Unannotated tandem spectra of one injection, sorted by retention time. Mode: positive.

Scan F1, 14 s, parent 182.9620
mz,intensity
105.0032,3
116.9880,11
134.9987,89
144.9829,9
153.0093,55
162.9936,100
172.9778,14

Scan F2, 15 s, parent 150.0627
mz,intensity
82.0138,11
86.9927,12
100.0243,58
105.0032,29
106.0368,19
110.0085,10
118.0348,21
128.0191,100
146.0296,21
150.0630,28

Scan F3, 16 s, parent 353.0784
mz,intensity
80.9479,100
82.9448,10
90.9766,89
96.9218,6
158.9638,26
216.9230,12
226.9513,7

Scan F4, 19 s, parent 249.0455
mz,intensity
129.0031,53
143.0188,40
147.0137,100
155.0188,34
159.0138,25
161.0293,25
173.0294,35
177.0243,19
189.0242,50
249.0454,49

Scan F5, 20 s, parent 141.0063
mz,intensity
58.9538,41
99.9798,11
100.0242,41
105.0032,8
113.9638,10
117.9904,100
118.0349,17
128.0191,10
131.9743,5
136.0009,96

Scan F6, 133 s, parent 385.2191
mz,intensity
50.0383,5
51.0761,5
89.0388,6
248.9666,6
367.2078,10
385.2217,100

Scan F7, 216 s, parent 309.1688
mz,intensity
99.0440,22
109.0649,18
121.1011,15
123.0804,17
125.0957,17
127.0756,16
139.0749,19
291.1580,17
291.1953,21
309.1672,100

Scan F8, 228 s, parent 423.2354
mz,intensity
81.0701,5
109.0647,5
109.1010,5
123.0415,13
125.0962,7
180.9896,7
207.0993,7
267.1192,11
307.1503,6
423.2392,100

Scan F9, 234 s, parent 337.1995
mz,intensity
81.0699,3
95.0495,3
95.0854,3
99.0440,5
109.0645,4
123.0804,4
155.1059,3
165.0908,3
319.1888,5
337.1978,100

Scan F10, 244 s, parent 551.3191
mz,intensity
107.0859,8
123.0413,7
151.0729,8
167.0698,7
251.1247,10
309.1664,11
398.2923,7
493.2708,10
529.7690,7
551.3210,100

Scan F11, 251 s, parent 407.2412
mz,intensity
95.0856,9
99.0440,11
107.0853,14
109.0648,13
111.0804,9
125.0958,13
149.0576,12
149.0963,9
153.0908,9
407.2410,100

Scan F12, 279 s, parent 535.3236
mz,intensity
107.0854,10
125.0957,10
133.1010,10
149.0962,9
291.1555,12
309.1666,18
335.1848,10
393.2254,12
477.2829,9
535.3298,100

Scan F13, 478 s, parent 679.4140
mz,intensity
57.0703,8
69.0704,9
93.0698,9
95.0857,16
97.1012,9
121.1012,10
125.0962,19
133.1003,8
227.1272,13
679.4199,100

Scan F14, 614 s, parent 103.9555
mz,intensity
52.3516,4
62.9295,100
63.5461,4
67.3804,4
70.2471,4
75.7818,4
91.8645,5

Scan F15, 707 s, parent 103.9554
mz,intensity
62.9294,100

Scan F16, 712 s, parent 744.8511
mz,intensity
64.9778,48
90.9762,3
158.9634,4
200.9520,100
226.9516,6
301.1680,3
336.9267,27
364.3558,3
404.9144,7
468.8000,4

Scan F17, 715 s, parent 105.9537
mz,intensity
60.9869,6
64.9276,68
78.9972,16
97.0076,100
99.0031,10

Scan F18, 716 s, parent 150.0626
mz,intensity
51.9405,9
67.9352,66
68.9430,11
105.0334,19
106.0368,62
126.9720,41
140.9512,36
144.9824,23
146.9745,11
150.0632,100

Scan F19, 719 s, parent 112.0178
mz,intensity
70.9421,100
71.9405,6
88.0043,6
88.9524,62
89.0019,50
98.0072,27
106.9628,16

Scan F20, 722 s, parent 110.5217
mz,intensity
72.9373,5
77.9989,16
87.0040,100
88.0041,13
90.9476,4
96.0092,6
97.0094,5

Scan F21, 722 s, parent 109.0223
mz,intensity
67.9352,65
68.9430,6
72.9374,13
77.0013,8
77.9989,12
86.0064,66
87.0041,100
90.9477,8
95.0117,5
96.0093,10

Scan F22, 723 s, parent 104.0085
mz,intensity
60.9869,5
62.9294,59
78.9972,16
97.0076,100
99.0033,7

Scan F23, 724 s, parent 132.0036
mz,intensity
62.9294,40
72.9374,100
88.0042,30
90.9032,30
90.9477,63
97.0093,18
99.0032,26
113.9636,65
121.9660,33
122.0191,52

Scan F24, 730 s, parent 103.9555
mz,intensity
60.9869,6
62.9295,21
78.9972,16
97.0077,100
99.0033,7

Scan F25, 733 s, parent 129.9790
mz,intensity
70.9420,12
71.9295,8
77.9990,8
87.0041,100
88.9526,20
96.0093,13
97.0077,24
107.9506,10
113.9637,26
125.9610,15

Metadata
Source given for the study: environmental samples
MS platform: Q Exactive
Method: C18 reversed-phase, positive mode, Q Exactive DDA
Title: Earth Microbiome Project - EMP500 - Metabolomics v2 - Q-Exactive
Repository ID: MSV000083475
